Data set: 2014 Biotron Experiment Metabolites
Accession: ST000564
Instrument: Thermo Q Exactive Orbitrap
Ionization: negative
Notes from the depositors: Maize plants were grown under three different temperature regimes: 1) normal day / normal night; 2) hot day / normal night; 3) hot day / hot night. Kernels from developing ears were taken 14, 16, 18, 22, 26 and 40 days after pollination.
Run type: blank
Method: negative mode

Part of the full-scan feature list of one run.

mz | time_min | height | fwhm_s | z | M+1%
91.0125 | 16.10 | 3.2e4 | 13 | - | -
457.1838 | 16.10 | 3.1e4 | 10 | - | -
106.0408 | 16.11 | 1.0e5 | 2 | - | -
429.3034 | 16.11 | 2.3e4 | 22 | - | -
113.0111 | 16.11 | 2.1e4 | 4 | - | -
123.9020 | 16.11 | 1.7e4 | 2 | - | -
136.0515 | 16.11 | 1.7e4 | 3 | - | -
140.9861 | 16.12 | 1.9e5 | 2 | - | -
960.5352 | 16.13 | 1.6e4 | 16 | - | -
836.5373 | 16.14 | 6.3e4 | 69 | - | -
100.9607 | 16.15 | 1.1e5 | 9 | - | -
617.0291 | 16.15 | 2.0e4 | 5 | - | -
835.5346 | 16.16 | 1.2e5 | 76 | - | -
113.0173 | 16.16 | 3.9e4 | 2 | - | -
91.0259 | 16.16 | 2.2e4 | 3 | - | -
903.5220 | 16.16 | 2.1e4 | 15 | - | -
619.0256 | 16.17 | 2.1e4 | 6 | - | -
963.5374 | 16.17 | 1.5e4 | 11 | - | -
98.9553 | 16.18 | 9.1e4 | 13 | - | -
113.0113 | 16.18 | 1.9e4 | 5 | - | -
142.9817 | 16.19 | 1.7e5 | 3 | - | -
112.9533 | 16.19 | 4.0e4 | 3 | - | -
90.9801 | 16.19 | 2.1e4 | 3 | - | -
349.2411 | 16.19 | 1.8e4 | 4 | - | -
800.5898 | 16.21 | 3.5e4 | 19 | - | -
810.5219 | 16.22 | 6.2e4 | 86 | - | -
253.2169 | 16.23 | 1.9e4 | 4 | - | -
91.0272 | 16.23 | 1.7e4 | 5 | - | -
487.4010 | 16.24 | 3.3e4 | 87 | - | -
140.9861 | 16.24 | 2.0e5 | 7 | - | -
113.0167 | 16.25 | 4.0e4 | 2 | - | -
831.6588 | 16.26 | 2.1e4 | 37 | - | -
877.5063 | 16.26 | 2.0e4 | 24 | - | -
140.9861 | 16.27 | 1.9e5 | 4 | - | -
809.5165 | 16.27 | 1.2e5 | 89 | - | -
801.5915 | 16.27 | 1.9e4 | 13 | - | -
100.9333 | 16.29 | 6.5e4 | 13 | - | -
144.9771 | 16.29 | 8.4e4 | 26 | - | -
142.9817 | 16.32 | 1.7e5 | 4 | - | -
142.0507 | 16.32 | 2.2e4 | 60 | - | -
837.5431 | 16.33 | 2.7e4 | 62 | - | -
100.9607 | 16.33 | 1.1e5 | 17 | - | -
90.9938 | 16.33 | 3.3e4 | 19 | - | -
112.9726 | 16.34 | 6.5e4 | 18 | - | -
601.1689 | 16.36 | 1.5e4 | 3 | - | -
112.9543 | 16.36 | 4.0e4 | 9 | - | -
112.9604 | 16.37 | 1.9e4 | 7 | - | -
112.9532 | 16.39 | 3.9e4 | 3 | - | -
145.0869 | 16.39 | 1.7e4 | 7 | - | -
239.0597 | 16.41 | 2.6e4 | 23 | - | -
313.0783 | 16.42 | 2.1e4 | 20 | - | -
279.2330 | 16.42 | 1.6e4 | 6 | - | -
814.4925 | 16.45 | 1.6e4 | 7 | - | -
91.0268 | 16.47 | 1.9e4 | 17 | - | -
871.5524 | 16.48 | 6.7e4 | 180 | - | -
138.0309 | 16.48 | 1.6e4 | 5 | - | -
142.9817 | 16.49 | 1.7e5 | 5 | - | -
407.2026 | 16.50 | 7.7e4 | 23 | 1 | 29
744.9542 | 16.50 | 3.0e4 | 31 | - | -
98.9553 | 16.50 | 9.5e4 | 17 | - | -
494.9113 | 16.50 | 2.3e4 | 26 | - | -
110.0106 | 16.51 | 1.8e4 | 26 | - | -
142.9816 | 16.52 | 1.8e5 | 2 | - | -
113.0178 | 16.53 | 4.0e4 | 7 | - | -
106.0408 | 16.54 | 1.1e5 | 1 | - | -
333.2562 | 16.54 | 2.0e4 | 44 | - | -
158.0457 | 16.55 | 1.8e4 | 1 | - | -
626.9717 | 16.56 | 2.5e4 | 6 | - | -
122.9757 | 16.56 | 2.0e4 | 90 | - | -
299.2590 | 16.56 | 1.8e4 | 7 | - | -
624.9738 | 16.57 | 1.7e4 | 6 | - | -
140.9861 | 16.59 | 2.0e5 | 9 | - | -
111.0068 | 16.59 | 7.1e4 | 5 | - | -
113.0105 | 16.59 | 1.9e4 | 11 | - | -
112.9531 | 16.60 | 3.8e4 | 3 | - | -
861.6446 | 16.60 | 2.1e4 | 25 | - | -
142.9815 | 16.60 | 1.8e5 | 2 | - | -
144.9771 | 16.60 | 9.3e4 | 4 | - | -
113.0170 | 16.61 | 4.0e4 | 4 | - | -
112.9659 | 16.61 | 1.7e4 | 7 | - | -
142.9816 | 16.62 | 2.0e5 | 1 | - | -
178.8429 | 16.63 | 1.7e4 | 11 | - | -
144.9771 | 16.63 | 9.6e4 | 2 | - | -
696.4702 | 16.64 | 4.3e4 | 150 | - | -
142.9815 | 16.65 | 1.9e5 | 1 | - | -
857.6114 | 16.65 | 3.8e4 | 82 | - | -
380.9762 | 16.65 | 1.8e4 | 5 | - | -
539.1285 | 16.66 | 2.6e4 | 60 | - | -
322.9137 | 16.66 | 1.7e4 | 10 | - | -
113.0170 | 16.66 | 4.8e4 | 8 | - | -
100.9671 | 16.66 | 2.1e4 | 63 | - | -
804.5689 | 16.67 | 1.4e5 | 180 | - | -
899.5811 | 16.68 | 1.3e5 | 178 | - | -
144.9234 | 16.68 | 1.0e5 | 286 | - | -
695.4648 | 16.68 | 9.9e4 | 152 | - | -
538.1266 | 16.68 | 7.7e4 | 62 | - | -
112.9533 | 16.68 | 4.3e4 | 2 | - | -
90.9799 | 16.68 | 2.6e4 | 14 | - | -
791.5999 | 16.68 | 3.1e4 | 67 | - | -
218.9857 | 16.68 | 2.6e4 | 35 | - | -
